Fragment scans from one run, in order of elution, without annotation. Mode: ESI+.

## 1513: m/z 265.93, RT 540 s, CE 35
249.12 : 100

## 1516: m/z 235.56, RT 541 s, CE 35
85.98 : 100
87.12 : 7
214.24 : 5

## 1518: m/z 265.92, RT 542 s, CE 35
249.00 : 100
185.12 : 4
218.99 : 3

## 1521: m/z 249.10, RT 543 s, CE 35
173.03 : 100
115.03 : 35
116.98 : 12
175.01 : 6
101.07 : 6
231.04 : 4
174.06 : 3

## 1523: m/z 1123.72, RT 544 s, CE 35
1065.63 : 100
1066.65 : 56
1105.66 : 23
1067.69 : 22
1106.70 : 15
994.61 : 7
1107.75 : 5
995.63 : 4
1095.67 : 3

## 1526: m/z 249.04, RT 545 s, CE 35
173.01 : 100
114.97 : 34
117.07 : 14
175.02 : 8
101.07 : 8
231.20 : 6
174.09 : 4

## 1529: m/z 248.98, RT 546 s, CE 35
173.00 : 100
114.99 : 34
117.05 : 12
231.07 : 6
175.12 : 6
101.08 : 5

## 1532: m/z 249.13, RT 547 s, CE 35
172.97 : 100
114.97 : 35
117.15 : 11
175.08 : 8
231.10 : 6
101.00 : 5
174.05 : 5

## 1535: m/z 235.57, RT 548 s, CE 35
86.00 : 100
87.09 : 6
214.29 : 5
215.03 : 4
163.04 : 3
216.07 : 3

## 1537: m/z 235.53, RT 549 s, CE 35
86.02 : 100
87.07 : 7
214.22 : 5
216.09 : 4
215.14 : 3

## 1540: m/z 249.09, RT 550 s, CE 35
172.99 : 100
114.98 : 30
116.97 : 14
101.00 : 6
231.19 : 5
175.06 : 5
174.18 : 4

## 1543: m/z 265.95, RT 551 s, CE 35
248.98 : 100

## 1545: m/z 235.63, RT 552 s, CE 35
86.02 : 100
87.01 : 5
218.00 : 5
215.22 : 4

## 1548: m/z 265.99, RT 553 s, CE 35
249.00 : 100
218.98 : 4
200.15 : 4
185.16 : 3

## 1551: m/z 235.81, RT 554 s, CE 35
86.00 : 100
87.11 : 6

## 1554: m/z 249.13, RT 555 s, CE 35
173.01 : 100
114.98 : 28
117.11 : 13
174.04 : 6
174.99 : 6
101.05 : 5
231.18 : 4

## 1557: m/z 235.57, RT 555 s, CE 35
86.01 : 100
214.08 : 6
87.09 : 5
215.02 : 4
217.08 : 3

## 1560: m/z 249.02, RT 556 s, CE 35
173.03 : 100
115.06 : 31
117.07 : 13
101.07 : 7
231.03 : 6
175.13 : 5
174.42 : 5

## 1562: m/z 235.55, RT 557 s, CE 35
85.99 : 100
87.07 : 6
218.07 : 4
214.14 : 3
215.22 : 3

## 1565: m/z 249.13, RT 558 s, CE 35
172.98 : 100
114.97 : 38
117.00 : 16
100.94 : 7
175.06 : 7
231.01 : 6
174.03 : 6

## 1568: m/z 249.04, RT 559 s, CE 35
173.00 : 100
115.04 : 32
117.03 : 12
230.97 : 6
101.01 : 5
175.10 : 5
174.38 : 3

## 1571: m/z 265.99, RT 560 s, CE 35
249.03 : 100

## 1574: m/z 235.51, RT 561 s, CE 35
86.02 : 100
87.03 : 5
215.12 : 4
214.16 : 3
216.13 : 3

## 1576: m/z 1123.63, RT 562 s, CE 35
1065.66 : 100
1066.63 : 59
1105.65 : 22
1067.71 : 17
1106.62 : 17
994.57 : 7
1107.72 : 5
995.62 : 4
1096.66 : 3
1095.58 : 3

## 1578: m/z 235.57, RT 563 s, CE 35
86.02 : 100
87.11 : 7
215.17 : 4
214.17 : 4

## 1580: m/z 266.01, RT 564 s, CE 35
249.19 : 100
248.58 : 8
200.20 : 4
185.09 : 4

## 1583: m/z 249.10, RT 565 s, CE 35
172.97 : 100
114.96 : 28
117.09 : 10
175.11 : 7
101.03 : 6
231.09 : 6
174.08 : 4

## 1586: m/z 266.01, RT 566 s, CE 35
249.04 : 100

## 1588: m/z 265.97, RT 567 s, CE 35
249.02 : 100

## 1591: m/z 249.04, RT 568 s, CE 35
172.99 : 100
115.04 : 30
117.11 : 13
175.09 : 6
231.04 : 5
100.93 : 5

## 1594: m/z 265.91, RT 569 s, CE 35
249.09 : 100

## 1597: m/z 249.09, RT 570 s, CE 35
173.00 : 100
115.04 : 32
116.95 : 12
175.02 : 7
174.10 : 6
101.12 : 5
231.05 : 5

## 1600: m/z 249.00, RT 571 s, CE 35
173.04 : 100
114.99 : 31
116.97 : 11
174.89 : 8
230.94 : 7
101.01 : 5

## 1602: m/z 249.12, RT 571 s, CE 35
173.03 : 100
114.95 : 32
117.07 : 12
175.06 : 8
174.06 : 6
101.08 : 5
231.08 : 5

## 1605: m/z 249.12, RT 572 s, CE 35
172.99 : 100
114.97 : 34
117.02 : 10
175.17 : 8
174.06 : 6
101.02 : 6
231.10 : 5

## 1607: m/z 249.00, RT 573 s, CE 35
173.01 : 100
114.95 : 30
116.99 : 12
175.15 : 7
101.04 : 5
231.01 : 4

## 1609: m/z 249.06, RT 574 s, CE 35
172.97 : 100
114.96 : 28
116.97 : 12
174.94 : 7
101.06 : 6
231.04 : 5
173.95 : 3

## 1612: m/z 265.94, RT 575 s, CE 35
249.04 : 100

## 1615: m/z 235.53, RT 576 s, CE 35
86.03 : 100
87.09 : 6
215.05 : 4
218.12 : 3
216.07 : 3

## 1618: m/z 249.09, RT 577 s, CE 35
173.03 : 100
114.91 : 35
117.13 : 10
101.06 : 6
175.10 : 5
231.17 : 4
174.12 : 4
116.39 : 3

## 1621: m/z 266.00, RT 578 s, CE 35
249.07 : 100

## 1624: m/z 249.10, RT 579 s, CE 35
173.01 : 100
115.01 : 26
117.08 : 11
175.07 : 7
101.08 : 6
174.06 : 5
231.06 : 4

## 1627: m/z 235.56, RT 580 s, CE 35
86.04 : 100
87.13 : 5
195.10 : 3
215.13 : 3

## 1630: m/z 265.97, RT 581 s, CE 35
249.07 : 100
219.09 : 4

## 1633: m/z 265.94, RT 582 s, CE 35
249.05 : 100

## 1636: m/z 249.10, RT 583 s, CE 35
172.99 : 100
114.92 : 30
117.12 : 9
100.98 : 5
175.01 : 5
231.17 : 5
174.01 : 4

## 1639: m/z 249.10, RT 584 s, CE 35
173.04 : 100
114.99 : 35
116.99 : 11
174.98 : 8
101.06 : 5
173.96 : 4
231.07 : 4

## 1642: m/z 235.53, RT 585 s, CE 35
86.04 : 100
87.11 : 7
215.03 : 3

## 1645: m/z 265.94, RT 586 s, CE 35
249.05 : 100

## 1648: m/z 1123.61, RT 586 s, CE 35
1065.64 : 100
1066.65 : 69
1105.61 : 24
1067.62 : 20
1106.65 : 16
994.54 : 7
1107.63 : 5
995.53 : 4
1037.68 : 4
1038.59 : 4

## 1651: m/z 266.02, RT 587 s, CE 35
249.02 : 100

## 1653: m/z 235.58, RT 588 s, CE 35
85.99 : 100
87.09 : 5
215.11 : 4
214.02 : 4

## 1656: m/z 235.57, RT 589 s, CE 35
85.99 : 100
215.16 : 5
87.03 : 5
214.11 : 4
162.98 : 4
195.08 : 3

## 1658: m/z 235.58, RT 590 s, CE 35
86.03 : 100
87.16 : 5
214.13 : 4

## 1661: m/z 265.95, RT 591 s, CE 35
249.05 : 100

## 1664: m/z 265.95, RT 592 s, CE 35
249.13 : 100
219.02 : 3

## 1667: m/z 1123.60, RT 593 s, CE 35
1065.58 : 100
1066.61 : 64
1105.63 : 25
1067.61 : 18
1106.67 : 16
994.65 : 9
995.65 : 4
1107.71 : 4
1095.63 : 4
1038.63 : 3

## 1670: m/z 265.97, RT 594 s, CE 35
249.14 : 100

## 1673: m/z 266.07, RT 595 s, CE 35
249.14 : 100

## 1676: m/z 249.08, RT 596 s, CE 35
172.99 : 100
115.01 : 31
117.08 : 10
174.94 : 7
231.01 : 4
101.05 : 4
173.93 : 3

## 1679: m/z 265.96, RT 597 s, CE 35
249.03 : 100

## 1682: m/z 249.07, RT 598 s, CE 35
172.97 : 100
114.97 : 32
116.94 : 14
174.99 : 6
101.08 : 6
173.95 : 5
231.14 : 5

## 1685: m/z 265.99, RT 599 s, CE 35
249.02 : 100

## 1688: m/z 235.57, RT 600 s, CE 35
86.02 : 100
87.06 : 5
214.86 : 5
215.98 : 3
218.18 : 3
217.06 : 3

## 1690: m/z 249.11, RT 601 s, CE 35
173.01 : 100
114.96 : 31
117.03 : 14
175.17 : 6
231.16 : 6
101.03 : 5
174.22 : 5

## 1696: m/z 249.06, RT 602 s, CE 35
172.99 : 100
114.98 : 36
117.10 : 10
100.93 : 6
175.08 : 6
230.95 : 5
174.01 : 3

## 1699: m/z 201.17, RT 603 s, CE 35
157.08 : 100
158.11 : 8
116.07 : 6
183.08 : 5
129.08 : 4

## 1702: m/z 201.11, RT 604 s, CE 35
157.12 : 100
158.18 : 8
116.14 : 6
183.22 : 3

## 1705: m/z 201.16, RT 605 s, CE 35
157.10 : 100
158.07 : 9
116.07 : 7
183.16 : 4

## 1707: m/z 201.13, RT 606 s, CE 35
157.11 : 100
158.09 : 7
116.03 : 6
183.09 : 5
128.94 : 3

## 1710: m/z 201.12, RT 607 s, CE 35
157.07 : 100
183.12 : 8
158.13 : 8
116.12 : 7
129.08 : 6

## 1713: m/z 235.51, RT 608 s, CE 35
86.03 : 100
87.07 : 6
217.10 : 5
218.08 : 4
225.32 : 3

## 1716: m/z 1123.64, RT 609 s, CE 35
1065.62 : 100
1066.65 : 61
1105.63 : 25
1067.59 : 21
1106.65 : 14
994.52 : 6
1107.68 : 6
995.50 : 5
1037.66 : 4
1095.53 : 3

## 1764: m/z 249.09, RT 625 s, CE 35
173.01 : 100
115.01 : 33
117.03 : 13
230.93 : 7
175.14 : 6
100.91 : 6
174.23 : 5

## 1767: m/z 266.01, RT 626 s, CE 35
249.04 : 100

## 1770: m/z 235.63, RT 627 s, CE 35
85.99 : 100
217.00 : 8
87.02 : 7
215.04 : 4
218.12 : 3

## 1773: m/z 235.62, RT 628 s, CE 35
86.01 : 100
217.05 : 8
87.13 : 6
218.13 : 5
195.08 : 4
214.10 : 4
215.12 : 3
216.31 : 3

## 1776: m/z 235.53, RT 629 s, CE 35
86.04 : 100
217.16 : 7
86.98 : 5
214.16 : 4
218.21 : 3

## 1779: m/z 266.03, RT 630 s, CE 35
249.02 : 100

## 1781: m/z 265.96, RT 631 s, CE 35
249.05 : 100

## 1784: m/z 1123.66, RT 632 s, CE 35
1065.60 : 100
1066.60 : 58
1105.66 : 25
1067.66 : 18
1106.67 : 14
994.63 : 6
1107.74 : 4
1037.66 : 4
995.65 : 3
1095.64 : 3

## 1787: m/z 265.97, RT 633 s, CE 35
249.03 : 100

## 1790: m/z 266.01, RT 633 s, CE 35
249.12 : 100
248.47 : 10

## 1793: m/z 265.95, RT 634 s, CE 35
249.10 : 100

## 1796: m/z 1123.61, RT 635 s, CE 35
1065.62 : 100
1066.67 : 63
1105.68 : 27
1067.63 : 20
1106.71 : 17
994.54 : 10
995.53 : 6
1107.66 : 5
1037.62 : 4
1095.71 : 4

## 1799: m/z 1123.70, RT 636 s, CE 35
1065.60 : 100
1066.62 : 67
1105.64 : 25
1067.73 : 21
1106.64 : 18
994.62 : 8
1107.70 : 6
995.57 : 5
1037.63 : 3
1038.57 : 3

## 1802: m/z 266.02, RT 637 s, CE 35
249.01 : 100

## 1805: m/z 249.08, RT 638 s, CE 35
173.02 : 100
115.00 : 34
117.07 : 13
231.06 : 7
101.03 : 7
175.17 : 6
174.38 : 4

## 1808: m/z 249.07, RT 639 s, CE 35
172.99 : 100
115.04 : 31
117.09 : 11
175.00 : 7
230.96 : 6
101.00 : 4
174.01 : 4

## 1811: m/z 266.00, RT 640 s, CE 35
248.99 : 100

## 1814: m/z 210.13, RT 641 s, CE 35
192.89 : 100
174.88 : 9
193.95 : 6

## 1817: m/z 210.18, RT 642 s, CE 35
192.91 : 100
175.02 : 8
193.93 : 6

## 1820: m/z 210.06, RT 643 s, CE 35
192.93 : 100
174.94 : 8
194.03 : 5

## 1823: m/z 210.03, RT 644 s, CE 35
192.95 : 100
175.05 : 8
193.98 : 5

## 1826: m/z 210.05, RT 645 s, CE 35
192.92 : 100
175.00 : 7
193.92 : 5

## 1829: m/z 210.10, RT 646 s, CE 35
192.90 : 100
174.92 : 8
194.02 : 5

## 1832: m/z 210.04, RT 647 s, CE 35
192.95 : 100
174.97 : 8
194.07 : 5

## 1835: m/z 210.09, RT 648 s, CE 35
192.88 : 100
174.99 : 7
193.93 : 6

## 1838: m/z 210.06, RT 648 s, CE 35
192.89 : 100
174.97 : 8
193.99 : 5

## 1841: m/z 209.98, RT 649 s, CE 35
192.95 : 100
175.02 : 7
193.93 : 4

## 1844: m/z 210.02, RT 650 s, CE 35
192.94 : 100
175.07 : 7
193.99 : 5

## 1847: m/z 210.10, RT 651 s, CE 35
192.96 : 100
174.92 : 8
194.07 : 5

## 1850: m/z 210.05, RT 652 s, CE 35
192.96 : 100
175.03 : 7
193.96 : 5

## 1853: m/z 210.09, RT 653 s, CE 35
192.91 : 100
175.02 : 8
193.99 : 5

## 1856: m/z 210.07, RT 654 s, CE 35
192.91 : 100
174.99 : 8
194.03 : 5

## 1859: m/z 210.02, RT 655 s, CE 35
192.92 : 100
174.91 : 8
194.01 : 5

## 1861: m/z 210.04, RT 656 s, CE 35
192.87 : 100
175.01 : 8
194.01 : 4

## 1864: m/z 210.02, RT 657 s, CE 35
192.96 : 100
175.03 : 8
194.11 : 4

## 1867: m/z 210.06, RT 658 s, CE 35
192.95 : 100
174.97 : 8
193.91 : 5

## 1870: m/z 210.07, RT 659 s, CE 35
192.93 : 100
174.98 : 7
194.01 : 5

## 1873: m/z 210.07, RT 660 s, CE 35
192.91 : 100
175.09 : 8
194.03 : 5

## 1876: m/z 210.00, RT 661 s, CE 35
192.97 : 100
174.99 : 8
194.07 : 5

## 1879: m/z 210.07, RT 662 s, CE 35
192.92 : 100
174.96 : 8

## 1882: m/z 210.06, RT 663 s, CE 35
192.98 : 100
174.98 : 8
194.07 : 4

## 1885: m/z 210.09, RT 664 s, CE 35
192.89 : 100
174.98 : 7
193.95 : 4

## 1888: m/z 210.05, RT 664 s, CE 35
192.98 : 100
175.06 : 6
194.07 : 5

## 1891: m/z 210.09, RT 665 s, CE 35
192.95 : 100
174.94 : 7
193.96 : 4

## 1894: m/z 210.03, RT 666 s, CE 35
192.94 : 100
175.02 : 6
194.04 : 6

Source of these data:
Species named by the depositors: Lotus japonicus
Mass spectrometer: LTQ-FT (Thermo Fisher Scientific)
Sample: tissue: flower; organism: Lotus japonicus; ecotype: B-129
Dataset: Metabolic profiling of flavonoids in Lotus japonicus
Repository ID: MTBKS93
